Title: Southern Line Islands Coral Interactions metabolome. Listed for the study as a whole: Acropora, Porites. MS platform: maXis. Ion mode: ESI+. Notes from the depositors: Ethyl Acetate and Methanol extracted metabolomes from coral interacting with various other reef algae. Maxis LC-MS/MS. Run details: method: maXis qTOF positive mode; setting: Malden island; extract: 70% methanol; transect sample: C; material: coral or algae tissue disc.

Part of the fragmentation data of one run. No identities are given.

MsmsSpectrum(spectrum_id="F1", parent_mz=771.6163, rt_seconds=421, data=[(160.068, 11), (223.165, 10), (245.187, 9), (294.252, 10), (295.001, 13), (335.174, 9), (349.227, 16), (371.334, 13), (373.297, 9), (375.313, 9), (376.306, 11), (376.353, 13), (403.304, 9), (408.377, 9), (409.101, 10), (419.248, 11), (420.247, 10), (441.302, 9), (452.436, 10), (459.252, 9), (470.345, 11), (478.530, 13), (509.410, 13), (535.633, 11), (539.982, 10), (542.408, 11), (556.850, 10), (582.253, 10), (587.519, 9), (609.269, 12), (666.308, 9), (687.233, 9), (709.498, 9), (767.670, 9), (769.558, 9), (771.618, 100)])

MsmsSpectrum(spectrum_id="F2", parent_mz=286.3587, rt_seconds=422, data=[(95.096, 26), (96.031, 27), (103.073, 26), (106.095, 27), (112.137, 24), (118.940, 27), (121.037, 28), (121.121, 28), (125.021, 51), (125.085, 23), (136.868, 24), (136.959, 32), (139.103, 28), (147.144, 29), (150.974, 23), (157.003, 32), (159.062, 30), (162.977, 47), (167.034, 24), (172.190, 30), (173.052, 36), (173.061, 24), (173.067, 36), (183.154, 30), (184.102, 100), (188.079, 34), (191.028, 37), (191.105, 35), (195.024, 24), (196.991, 24), (201.967, 24), (231.911, 26), (241.189, 28), (243.001, 28), (263.986, 34), (271.962, 34)])

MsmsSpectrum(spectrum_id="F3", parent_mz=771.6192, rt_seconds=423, data=[(207.131, 25), (220.985, 26), (223.123, 28), (247.202, 26), (257.219, 30), (263.229, 25), (278.155, 26), (301.186, 29), (305.238, 37), (349.253, 28), (352.191, 30), (372.236, 26), (375.272, 30), (383.316, 31), (400.216, 27), (403.344, 26), (406.360, 23), (419.247, 43), (443.299, 28), (448.347, 23), (458.293, 28), (458.348, 24), (505.097, 28), (516.424, 23), (530.399, 25), (535.339, 23), (542.858, 24), (559.658, 24), (573.816, 25), (604.380, 30), (634.217, 31), (648.518, 25), (650.806, 26), (701.393, 26), (769.635, 24), (771.630, 100)])

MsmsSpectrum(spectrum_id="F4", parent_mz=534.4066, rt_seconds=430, data=[(107.100, 9), (109.122, 10), (110.039, 9), (128.056, 10), (162.015, 11), (164.013, 11), (176.122, 12), (195.004, 10), (204.999, 10), (208.032, 25), (215.022, 10), (220.169, 9), (243.026, 11), (265.190, 10), (269.015, 9), (277.153, 12), (285.207, 10), (311.154, 10), (346.014, 11), (367.366, 10), (379.218, 10), (412.923, 10), (429.347, 29), (430.337, 10), (436.224, 10), (442.139, 10), (447.356, 100), (448.014, 14), (448.362, 27), (481.357, 18), (493.843, 10), (517.415, 12), (531.402, 10), (531.473, 38), (532.477, 16), (534.412, 25)])

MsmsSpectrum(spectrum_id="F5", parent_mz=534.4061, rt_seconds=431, data=[(95.099, 12), (104.129, 13), (110.043, 10), (120.987, 10), (139.061, 11), (162.018, 11), (174.978, 10), (177.027, 12), (185.113, 15), (190.028, 12), (203.148, 14), (208.030, 10), (222.048, 11), (243.032, 13), (265.297, 11), (312.268, 10), (328.329, 19), (337.298, 11), (348.150, 11), (362.697, 11), (367.382, 27), (403.380, 13), (429.343, 33), (447.360, 100), (448.366, 16), (470.811, 12), (472.363, 11), (475.340, 12), (477.301, 13), (481.352, 15), (489.473, 12), (506.404, 13), (531.465, 20), (531.560, 12), (532.483, 27), (534.405, 24)])

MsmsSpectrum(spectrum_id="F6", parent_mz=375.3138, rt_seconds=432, data=[(95.099, 14), (98.991, 15), (105.089, 18), (107.104, 15), (109.116, 14), (131.106, 18), (136.942, 18), (147.141, 15), (161.051, 18), (163.116, 11), (173.077, 19), (175.181, 11), (189.197, 13), (203.174, 15), (203.216, 13), (233.934, 12), (235.138, 13), (246.933, 14), (247.117, 16), (249.147, 16), (253.092, 13), (263.207, 12), (264.170, 11), (273.260, 14), (295.941, 14), (303.946, 11), (304.161, 17), (305.235, 14), (315.247, 13), (317.265, 19), (318.205, 14), (324.112, 12), (339.319, 12), (359.305, 12), (373.331, 15), (375.311, 100)])

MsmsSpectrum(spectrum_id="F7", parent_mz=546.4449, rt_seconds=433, data=[(104.123, 100), (133.110, 43), (147.005, 46), (152.101, 38), (163.096, 30), (193.006, 34), (194.129, 30), (203.100, 30), (209.115, 30), (217.117, 28), (223.076, 32), (257.119, 29), (279.293, 34), (309.198, 30), (321.187, 32), (354.706, 34), (365.207, 29), (372.303, 30), (379.266, 32), (415.239, 30), (426.323, 38), (432.768, 40), (443.297, 34), (448.368, 30), (450.288, 36), (461.430, 28), (463.330, 36), (471.861, 31), (481.353, 38), (487.358, 42), (487.430, 30), (488.365, 91), (489.362, 30), (512.392, 32), (521.418, 30), (544.450, 31)])

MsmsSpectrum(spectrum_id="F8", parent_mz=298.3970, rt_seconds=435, data=[(95.098, 24), (105.132, 24), (113.005, 27), (117.065, 33), (118.938, 27), (118.979, 29), (121.121, 22), (124.027, 22), (130.087, 26), (136.953, 100), (140.969, 22), (150.090, 25), (154.967, 23), (156.973, 25), (164.007, 25), (170.978, 27), (176.982, 24), (177.011, 22), (179.011, 32), (184.905, 25), (185.155, 27), (192.993, 27), (197.013, 25), (198.160, 25), (199.165, 26), (202.187, 30), (206.041, 26), (211.008, 22), (213.001, 31), (216.903, 24), (222.978, 24), (239.218, 31), (256.947, 24), (268.190, 22), (271.230, 29), (282.249, 28)])

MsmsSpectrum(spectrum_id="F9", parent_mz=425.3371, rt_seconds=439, data=[(107.104, 42), (111.062, 51), (123.133, 46), (129.110, 42), (133.110, 57), (135.145, 48), (139.021, 43), (140.169, 42), (148.138, 45), (153.111, 53), (155.031, 37), (157.030, 51), (163.000, 38), (163.137, 43), (184.106, 51), (195.136, 43), (207.208, 56), (208.163, 44), (217.137, 46), (224.198, 42), (227.137, 45), (237.138, 41), (245.088, 46), (260.315, 40), (261.263, 59), (267.308, 42), (268.741, 38), (275.215, 42), (283.726, 42), (289.305, 46), (321.983, 42), (358.981, 42), (361.364, 40), (405.073, 48), (421.342, 43), (423.268, 100)])

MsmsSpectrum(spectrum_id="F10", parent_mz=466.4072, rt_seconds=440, data=[(98.999, 5), (109.119, 4), (121.116, 5), (149.070, 4), (151.130, 5), (155.036, 7), (162.972, 5), (163.132, 5), (181.027, 5), (182.086, 5), (183.141, 5), (185.012, 5), (195.883, 5), (213.030, 5), (213.117, 5), (235.175, 6), (244.922, 6), (257.164, 5), (274.716, 4), (294.365, 100), (296.365, 5), (310.715, 5), (312.377, 29), (313.385, 13), (321.334, 7), (350.963, 4), (377.218, 5), (387.395, 5), (392.355, 11), (392.390, 5), (393.362, 8), (407.283, 5), (445.322, 5), (448.395, 10), (463.384, 15), (464.397, 6)])

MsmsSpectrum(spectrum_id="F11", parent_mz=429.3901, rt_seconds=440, data=[(98.122, 8), (109.083, 13), (132.074, 8), (137.119, 7), (143.020, 10), (144.122, 8), (157.110, 8), (159.162, 7), (171.061, 7), (181.110, 8), (184.103, 7), (192.767, 8), (208.031, 8), (211.039, 9), (225.138, 7), (236.165, 10), (237.175, 7), (245.019, 8), (264.992, 11), (292.728, 11), (293.263, 8), (300.127, 8), (303.197, 9), (313.246, 8), (340.412, 7), (342.969, 8), (367.268, 9), (367.310, 8), (385.185, 9), (393.227, 7), (394.329, 9), (395.333, 8), (425.298, 8), (427.316, 8), (427.418, 7), (429.391, 100)])

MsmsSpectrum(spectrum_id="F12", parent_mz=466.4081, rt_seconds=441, data=[(96.096, 10), (98.112, 10), (116.047, 9), (118.912, 10), (126.162, 11), (155.035, 11), (180.099, 10), (181.150, 10), (193.152, 10), (221.133, 10), (234.159, 12), (243.253, 10), (245.116, 10), (251.151, 11), (267.229, 11), (275.224, 10), (284.239, 11), (294.362, 100), (295.368, 23), (295.674, 10), (296.096, 10), (302.701, 11), (308.170, 11), (312.378, 29), (315.384, 11), (337.307, 9), (367.371, 14), (369.411, 12), (374.355, 11), (389.301, 11), (392.357, 18), (416.396, 10), (446.407, 10), (454.016, 11), (463.374, 16), (464.379, 25)])

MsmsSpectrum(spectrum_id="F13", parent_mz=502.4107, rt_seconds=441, data=[(104.123, 16), (133.110, 14), (145.101, 17), (146.028, 19), (159.007, 14), (173.058, 14), (177.023, 28), (178.032, 14), (195.032, 14), (236.997, 16), (272.087, 16), (284.246, 18), (304.196, 18), (330.193, 17), (333.263, 16), (345.066, 16), (346.721, 17), (351.217, 14), (364.170, 15), (366.357, 17), (372.248, 16), (372.363, 15), (379.387, 14), (398.967, 17), (405.289, 14), (432.280, 17), (441.350, 24), (445.343, 26), (455.353, 22), (459.357, 100), (460.364, 54), (461.358, 15), (473.372, 14), (473.809, 18), (481.024, 15), (494.427, 18)])

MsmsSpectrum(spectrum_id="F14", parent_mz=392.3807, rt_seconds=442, data=[(104.125, 24), (123.063, 21), (136.956, 28), (149.047, 31), (163.096, 35), (173.140, 31), (177.120, 22), (179.133, 25), (186.945, 29), (192.966, 22), (199.057, 38), (208.160, 25), (211.054, 30), (213.097, 26), (221.192, 24), (235.129, 26), (243.106, 22), (253.158, 22), (253.190, 25), (262.220, 100), (264.218, 23), (272.303, 21), (276.237, 23), (286.175, 36), (295.202, 24), (303.273, 22), (306.122, 25), (307.152, 24), (309.264, 22), (311.709, 34), (322.158, 32), (349.179, 31), (361.202, 29), (365.219, 22), (372.317, 31), (390.382, 27)])

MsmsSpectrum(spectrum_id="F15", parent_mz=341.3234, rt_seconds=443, data=[(113.009, 40), (113.079, 52), (119.103, 35), (123.140, 38), (125.999, 35), (130.044, 38), (133.086, 47), (143.113, 48), (143.998, 41), (144.029, 38), (145.123, 40), (148.104, 46), (160.991, 36), (165.167, 48), (170.957, 47), (174.165, 36), (180.982, 46), (185.106, 41), (185.164, 36), (186.162, 53), (192.989, 49), (199.182, 42), (204.894, 59), (207.136, 53), (212.009, 46), (216.953, 41), (220.210, 51), (255.037, 43), (265.183, 45), (280.347, 40), (283.314, 44), (284.293, 39), (300.034, 35), (318.187, 35), (319.107, 46), (341.320, 100)])

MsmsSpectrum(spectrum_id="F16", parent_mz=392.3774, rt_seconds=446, data=[(108.056, 28), (109.079, 27), (121.121, 28), (123.063, 29), (125.045, 26), (129.101, 25), (133.034, 25), (135.067, 37), (136.093, 28), (139.101, 24), (149.043, 24), (163.139, 24), (190.151, 26), (192.182, 31), (195.096, 32), (208.132, 33), (226.056, 30), (241.050, 28), (248.989, 26), (261.231, 34), (262.216, 100), (286.152, 24), (291.286, 23), (293.181, 24), (293.297, 34), (303.176, 23), (303.276, 24), (322.155, 38), (324.768, 24), (333.216, 24), (349.231, 30), (372.855, 30), (373.266, 27), (373.297, 24), (390.260, 23), (390.296, 25)])

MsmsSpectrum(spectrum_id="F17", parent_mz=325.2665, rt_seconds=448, data=[(92.071, 32), (111.062, 38), (117.087, 29), (119.105, 100), (120.111, 32), (121.125, 32), (123.099, 38), (124.065, 34), (130.044, 34), (131.108, 52), (147.149, 26), (151.000, 36), (161.155, 32), (167.129, 41), (170.058, 36), (171.150, 32), (172.075, 32), (173.121, 32), (179.008, 31), (184.101, 97), (189.060, 26), (202.981, 31), (206.075, 44), (211.158, 32), (216.982, 32), (220.160, 31), (233.189, 34), (235.187, 34), (254.011, 36), (256.071, 31), (258.049, 45), (258.148, 32), (266.202, 33), (272.060, 34), (276.166, 26), (289.244, 38)])

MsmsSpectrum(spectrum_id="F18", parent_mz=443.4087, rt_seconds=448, data=[(48.043, 9), (54.052, 8), (111.138, 10), (113.117, 9), (125.082, 14), (133.126, 11), (137.117, 16), (163.068, 11), (179.051, 9), (180.982, 9), (181.110, 9), (193.033, 10), (234.001, 8), (240.177, 10), (263.171, 9), (274.713, 8), (299.341, 8), (305.301, 11), (307.164, 9), (326.276, 10), (327.972, 12), (332.896, 9), (341.272, 11), (357.308, 10), (370.215, 8), (375.326, 10), (383.382, 9), (385.247, 9), (393.211, 9), (393.262, 9), (399.317, 10), (399.353, 9), (404.268, 12), (426.345, 11), (441.288, 10), (443.408, 100)])

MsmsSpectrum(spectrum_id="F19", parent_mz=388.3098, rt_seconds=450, data=[(121.118, 100), (123.102, 72), (124.140, 68), (129.004, 70), (133.126, 67), (134.118, 81), (149.048, 74), (150.122, 89), (155.006, 65), (167.136, 82), (169.018, 75), (169.109, 74), (176.141, 77), (190.984, 56), (194.152, 54), (215.110, 79), (215.133, 54), (233.174, 60), (246.183, 72), (249.234, 60), (260.167, 72), (271.181, 53), (276.156, 79), (279.151, 53), (294.365, 63), (299.255, 49), (317.151, 47), (317.229, 65), (328.271, 75), (329.267, 75), (341.233, 77), (369.243, 53), (373.297, 53), (383.253, 60), (385.419, 49), (388.304, 86)])

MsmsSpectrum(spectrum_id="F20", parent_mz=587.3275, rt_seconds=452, data=[(175.162, 20), (176.183, 19), (184.101, 20), (235.981, 19), (243.139, 17), (257.185, 16), (268.308, 16), (273.155, 18), (293.225, 19), (306.370, 20), (319.171, 17), (325.385, 20), (337.161, 21), (376.314, 20), (386.310, 16), (387.303, 19), (405.373, 17), (423.268, 16), (429.103, 17), (453.232, 17), (465.321, 17), (470.336, 19), (478.417, 33), (484.301, 24), (515.339, 18), (516.455, 17), (525.574, 19), (528.297, 19), (530.404, 21), (537.131, 16), (544.337, 23), (558.369, 28), (584.022, 20), (585.468, 21), (585.553, 22), (587.326, 100)])

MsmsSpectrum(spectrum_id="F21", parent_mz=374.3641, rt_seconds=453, data=[(107.078, 66), (109.118, 85), (112.063, 46), (123.091, 77), (135.062, 51), (136.947, 57), (136.966, 56), (159.147, 77), (159.165, 67), (170.216, 61), (171.121, 72), (179.181, 49), (183.144, 46), (189.120, 52), (193.047, 52), (195.149, 49), (205.133, 80), (217.117, 52), (222.143, 46), (224.138, 44), (226.050, 54), (237.145, 49), (249.193, 72), (253.222, 52), (261.958, 51), (263.200, 48), (288.176, 74), (289.190, 49), (303.141, 100), (304.967, 46), (308.991, 64), (336.282, 72), (341.232, 43), (347.229, 62), (348.934, 62), (374.364, 43)])

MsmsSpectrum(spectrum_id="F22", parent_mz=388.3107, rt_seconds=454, data=[(109.081, 53), (121.134, 43), (122.117, 54), (123.003, 51), (132.113, 94), (134.115, 48), (136.956, 40), (140.992, 51), (149.048, 100), (150.070, 40), (150.124, 46), (157.132, 49), (162.977, 45), (177.141, 52), (179.064, 52), (179.110, 40), (181.091, 68), (182.154, 38), (185.042, 52), (185.072, 40), (194.146, 55), (207.105, 45), (207.148, 44), (218.262, 46), (251.192, 49), (262.220, 39), (270.123, 49), (270.218, 46), (276.174, 77), (285.166, 41), (306.125, 62), (328.379, 54), (341.241, 39), (342.240, 54), (347.956, 40), (388.306, 70)])

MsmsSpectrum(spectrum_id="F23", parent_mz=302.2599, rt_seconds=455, data=[(93.088, 46), (95.099, 51), (119.102, 100), (119.949, 50), (120.945, 48), (123.099, 44), (123.131, 57), (125.009, 52), (125.014, 50), (125.021, 76), (129.090, 60), (129.910, 46), (133.122, 49), (134.136, 43), (135.138, 64), (136.953, 49), (139.051, 55), (141.091, 46), (143.108, 44), (147.139, 49), (152.037, 49), (159.146, 56), (161.159, 50), (162.973, 93), (163.137, 83), (170.058, 48), (172.143, 50), (172.203, 43), (179.131, 44), (187.174, 54), (192.185, 54), (204.991, 51), (207.108, 51), (234.995, 49), (236.070, 46), (267.236, 63)])

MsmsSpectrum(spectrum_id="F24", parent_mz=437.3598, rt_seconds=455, data=[(109.115, 35), (113.079, 34), (135.141, 29), (137.080, 31), (157.200, 31), (165.070, 38), (177.199, 29), (187.119, 31), (189.129, 25), (195.162, 25), (209.129, 34), (217.000, 32), (221.186, 26), (232.117, 23), (233.262, 24), (241.192, 29), (248.173, 27), (265.177, 26), (294.105, 27), (301.259, 25), (303.165, 27), (346.258, 27), (349.269, 36), (350.251, 26), (351.209, 34), (351.269, 27), (351.299, 28), (370.353, 25), (374.336, 23), (378.336, 26), (393.211, 24), (394.898, 31), (403.349, 100), (404.354, 37), (404.404, 25), (435.365, 37)])

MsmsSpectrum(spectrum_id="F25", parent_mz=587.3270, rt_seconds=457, data=[(70.004, 32), (115.005, 28), (117.110, 32), (128.171, 32), (149.087, 30), (153.119, 40), (199.196, 28), (235.172, 29), (259.128, 30), (270.130, 32), (277.259, 28), (279.161, 30), (295.342, 30), (307.232, 29), (309.177, 33), (322.401, 28), (335.272, 28), (343.279, 30), (361.289, 28), (372.697, 37), (376.376, 34), (404.322, 33), (405.387, 30), (424.112, 35), (428.930, 30), (431.229, 36), (441.336, 33), (447.319, 28), (460.439, 35), (519.377, 30), (522.303, 30), (527.337, 30), (529.432, 28), (583.986, 38), (584.489, 32), (587.324, 100)])

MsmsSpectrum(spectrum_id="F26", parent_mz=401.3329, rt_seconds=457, data=[(109.081, 34), (113.094, 52), (119.107, 33), (131.022, 44), (137.122, 41), (141.110, 35), (145.029, 41), (153.042, 36), (157.132, 41), (158.039, 36), (163.175, 37), (185.985, 38), (190.123, 41), (219.116, 35), (234.239, 37), (255.202, 35), (257.129, 34), (262.910, 47), (263.168, 36), (279.072, 35), (289.150, 42), (300.189, 50), (300.313, 45), (302.698, 38), (303.200, 43), (315.297, 43), (323.313, 48), (326.068, 50), (339.311, 33), (355.208, 35), (371.330, 41), (389.282, 44), (398.760, 42), (399.331, 37), (399.370, 100), (401.329, 43)])

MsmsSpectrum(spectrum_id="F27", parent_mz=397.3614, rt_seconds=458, data=[(97.982, 46), (99.003, 70), (105.085, 48), (107.105, 60), (109.120, 51), (113.117, 67), (123.138, 51), (125.013, 46), (135.178, 53), (137.159, 82), (139.134, 45), (151.106, 51), (171.147, 54), (175.036, 48), (175.144, 60), (179.136, 54), (181.153, 100), (185.161, 66), (191.135, 62), (193.152, 51), (193.232, 45), (195.143, 53), (205.190, 52), (209.146, 47), (211.097, 51), (217.196, 44), (223.242, 47), (225.257, 48), (260.209, 57), (284.165, 53), (285.154, 92), (303.228, 67), (318.223, 52), (331.322, 45), (338.337, 49), (347.199, 48)])

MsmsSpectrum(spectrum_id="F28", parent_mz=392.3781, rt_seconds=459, data=[(68.082, 24), (99.061, 25), (121.084, 27), (128.981, 28), (136.095, 36), (145.125, 27), (149.051, 43), (150.126, 20), (164.130, 20), (164.165, 22), (178.149, 23), (178.973, 21), (180.987, 20), (183.068, 22), (195.060, 26), (206.189, 21), (219.175, 24), (226.208, 23), (253.180, 20), (262.219, 100), (263.223, 24), (265.093, 20), (267.220, 21), (276.241, 92), (277.240, 31), (279.205, 23), (285.119, 27), (291.092, 26), (318.251, 22), (321.955, 33), (331.879, 21), (333.249, 19), (373.235, 21), (374.313, 24), (390.319, 44), (390.370, 20)])

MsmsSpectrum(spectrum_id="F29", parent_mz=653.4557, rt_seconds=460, data=[(117.110, 42), (192.130, 32), (208.160, 41), (239.147, 33), (261.192, 33), (267.164, 36), (302.254, 36), (305.210, 33), (311.305, 36), (319.279, 60), (323.246, 62), (324.248, 42), (333.252, 34), (347.307, 34), (348.350, 33), (367.337, 34), (373.116, 31), (375.373, 33), (377.296, 35), (377.384, 40), (378.332, 37), (388.315, 38), (390.705, 40), (415.254, 36), (449.312, 42), (486.391, 44), (520.251, 37), (533.787, 31), (550.266, 37), (551.293, 39), (576.416, 33), (594.434, 33), (610.473, 30), (636.452, 30), (651.024, 34), (653.460, 100)])

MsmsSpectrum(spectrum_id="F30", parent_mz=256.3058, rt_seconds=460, data=[(93.971, 12), (98.936, 6), (98.989, 35), (102.109, 47), (106.071, 20), (117.132, 40), (121.090, 44), (130.146, 36), (134.965, 43), (137.068, 41), (148.999, 42), (149.159, 20), (153.047, 46), (156.200, 47), (161.160, 36), (167.132, 46), (168.199, 23), (177.022, 51), (188.144, 31), (194.973, 43), (195.076, 16), (207.128, 54), (239.292, 24), (249.102, 44), (254.014, 37), (254.131, 43), (256.303, 100)])

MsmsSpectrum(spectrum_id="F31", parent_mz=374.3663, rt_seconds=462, data=[(107.104, 28), (109.081, 50), (113.009, 44), (128.097, 44), (145.103, 38), (153.055, 34), (162.086, 38), (163.101, 33), (175.057, 35), (179.182, 35), (183.022, 35), (184.074, 29), (191.173, 41), (199.002, 31), (208.183, 43), (213.146, 33), (216.276, 43), (219.072, 44), (219.219, 37), (238.062, 32), (240.136, 46), (243.150, 34), (243.225, 56), (255.062, 38), (263.168, 30), (282.162, 38), (293.168, 59), (297.169, 31), (300.213, 56), (303.093, 51), (319.214, 34), (319.947, 31), (321.294, 35), (335.236, 33), (345.207, 35), (374.371, 100)])

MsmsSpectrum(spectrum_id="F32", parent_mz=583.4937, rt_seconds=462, data=[(117.110, 17), (157.131, 27), (159.137, 21), (175.144, 17), (203.135, 44), (215.163, 17), (237.145, 16), (259.718, 18), (277.196, 17), (280.960, 19), (284.296, 17), (290.740, 19), (302.261, 100), (303.238, 17), (303.284, 18), (331.286, 19), (347.299, 19), (376.387, 20), (434.347, 19), (451.344, 17), (455.340, 18), (457.347, 17), (458.331, 19), (464.329, 19), (477.142, 19), (496.225, 19), (498.289, 21), (501.395, 21), (523.327, 19), (546.509, 18), (553.310, 18), (562.444, 17), (580.396, 17), (580.496, 29), (581.414, 22), (583.493, 82)])

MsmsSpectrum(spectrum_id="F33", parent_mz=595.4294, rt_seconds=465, data=[(125.116, 20), (145.142, 19), (158.987, 20), (181.110, 19), (188.060, 21), (211.134, 17), (215.156, 17), (221.186, 17), (252.174, 17), (262.221, 18), (265.193, 17), (271.939, 20), (277.190, 18), (279.165, 19), (285.243, 19), (289.146, 18), (297.141, 18), (325.217, 21), (335.324, 19), (350.322, 20), (353.264, 17), (356.289, 28), (391.378, 17), (436.657, 21), (449.333, 19), (452.859, 17), (472.238, 19), (480.880, 17), (525.277, 29), (535.467, 17), (547.458, 18), (552.403, 18), (558.524, 18), (578.420, 37), (593.444, 17), (595.424, 100)])

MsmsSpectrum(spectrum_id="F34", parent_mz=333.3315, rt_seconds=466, data=[(109.123, 8), (110.077, 7), (112.992, 7), (121.121, 8), (123.140, 7), (133.108, 11), (137.115, 7), (139.098, 7), (142.041, 8), (143.025, 9), (152.128, 13), (154.041, 6), (161.157, 5), (165.113, 14), (178.152, 8), (181.105, 8), (187.040, 12), (188.183, 8), (189.205, 7), (189.995, 7), (191.074, 6), (195.129, 6), (199.975, 7), (200.065, 9), (209.109, 6), (209.141, 6), (219.075, 7), (222.040, 6), (224.166, 100), (224.206, 5), (225.168, 7), (270.120, 7), (307.293, 6), (314.350, 6), (317.232, 9), (331.199, 6)])

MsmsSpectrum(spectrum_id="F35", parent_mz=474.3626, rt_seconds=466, data=[(94.936, 35), (139.105, 26), (147.142, 24), (165.110, 27), (166.086, 27), (174.160, 57), (181.137, 26), (183.090, 30), (202.155, 71), (203.176, 26), (217.055, 24), (220.142, 27), (221.165, 30), (238.184, 58), (246.229, 28), (247.211, 24), (261.218, 24), (262.213, 26), (267.129, 24), (275.251, 24), (281.731, 26), (295.811, 24), (299.754, 32), (306.195, 26), (307.150, 24), (363.350, 30), (389.297, 24), (392.213, 24), (399.794, 34), (409.431, 26), (414.326, 45), (415.349, 28), (427.365, 24), (446.372, 27), (472.475, 26), (474.364, 100)])

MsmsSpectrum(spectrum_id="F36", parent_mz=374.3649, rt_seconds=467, data=[(97.092, 23), (122.124, 22), (125.111, 24), (135.094, 19), (135.141, 29), (141.115, 20), (155.110, 24), (188.076, 21), (193.121, 28), (196.045, 19), (197.167, 31), (203.131, 28), (209.922, 26), (211.181, 23), (216.929, 23), (218.801, 25), (223.159, 25), (229.842, 23), (232.156, 23), (233.034, 24), (235.028, 20), (251.000, 28), (258.152, 33), (273.191, 27), (293.181, 27), (295.127, 25), (301.202, 25), (304.251, 19), (317.234, 28), (326.280, 42), (333.245, 39), (339.297, 20), (359.196, 21), (367.257, 21), (372.427, 30), (374.363, 100)])

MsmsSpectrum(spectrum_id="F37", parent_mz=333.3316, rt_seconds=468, data=[(95.103, 10), (117.089, 13), (121.011, 12), (121.125, 11), (128.088, 13), (137.119, 10), (138.121, 9), (143.108, 9), (147.112, 12), (154.024, 10), (161.119, 10), (165.128, 16), (166.058, 12), (167.037, 10), (170.988, 10), (177.032, 12), (178.912, 11), (179.059, 12), (194.109, 11), (195.121, 14), (209.138, 12), (213.900, 14), (224.165, 100), (226.897, 10), (239.070, 14), (243.249, 12), (244.191, 10), (251.226, 13), (252.228, 11), (263.223, 9), (267.203, 9), (271.191, 11), (285.220, 9), (290.105, 10), (315.261, 11), (319.317, 9)])

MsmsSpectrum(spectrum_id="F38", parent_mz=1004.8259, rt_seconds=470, data=[(245.072, 10), (369.312, 9), (372.209, 8), (372.453, 9), (372.662, 8), (373.174, 10), (373.447, 11), (374.270, 8), (374.364, 100), (375.261, 11), (375.308, 8), (375.370, 32), (375.789, 7), (376.231, 8), (376.386, 25), (377.221, 8), (377.329, 9), (378.247, 8), (379.200, 11), (417.701, 10), (421.321, 7), (518.584, 8), (559.484, 9), (619.362, 9), (626.207, 8), (653.429, 11), (653.471, 8), (655.537, 8), (680.471, 9), (688.501, 8), (734.894, 7), (739.661, 8), (803.201, 8), (824.078, 11), (863.391, 8), (961.356, 8)])

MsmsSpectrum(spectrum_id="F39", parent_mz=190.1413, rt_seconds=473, data=[(93.084, 36), (99.043, 57), (105.022, 32), (105.085, 36), (110.995, 43), (119.035, 97), (121.015, 50), (124.052, 45), (125.009, 39), (131.105, 59), (133.020, 48), (135.034, 42), (135.152, 44), (136.028, 32), (137.012, 42), (139.025, 42), (145.127, 36), (147.139, 33), (149.882, 33), (151.030, 39), (153.042, 100), (153.082, 33), (157.045, 40), (163.068, 37), (171.061, 37), (175.061, 46), (177.138, 32), (179.064, 57), (181.086, 34), (181.145, 36), (187.073, 34)])

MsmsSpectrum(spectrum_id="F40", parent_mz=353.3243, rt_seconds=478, data=[(49.068, 38), (52.973, 52), (97.120, 43), (100.038, 55), (105.089, 43), (107.104, 41), (108.100, 40), (109.085, 44), (109.118, 53), (110.125, 40), (111.098, 57), (121.119, 78), (123.063, 45), (123.139, 100), (125.120, 43), (132.115, 38), (141.021, 47), (149.152, 46), (155.162, 44), (161.158, 38), (163.033, 42), (167.171, 53), (181.193, 53), (189.194, 42), (195.149, 47), (198.082, 40), (205.162, 42), (207.162, 46), (232.129, 40), (241.140, 39), (252.143, 44), (281.160, 46), (303.339, 42), (312.732, 39), (317.346, 47), (345.203, 39)])
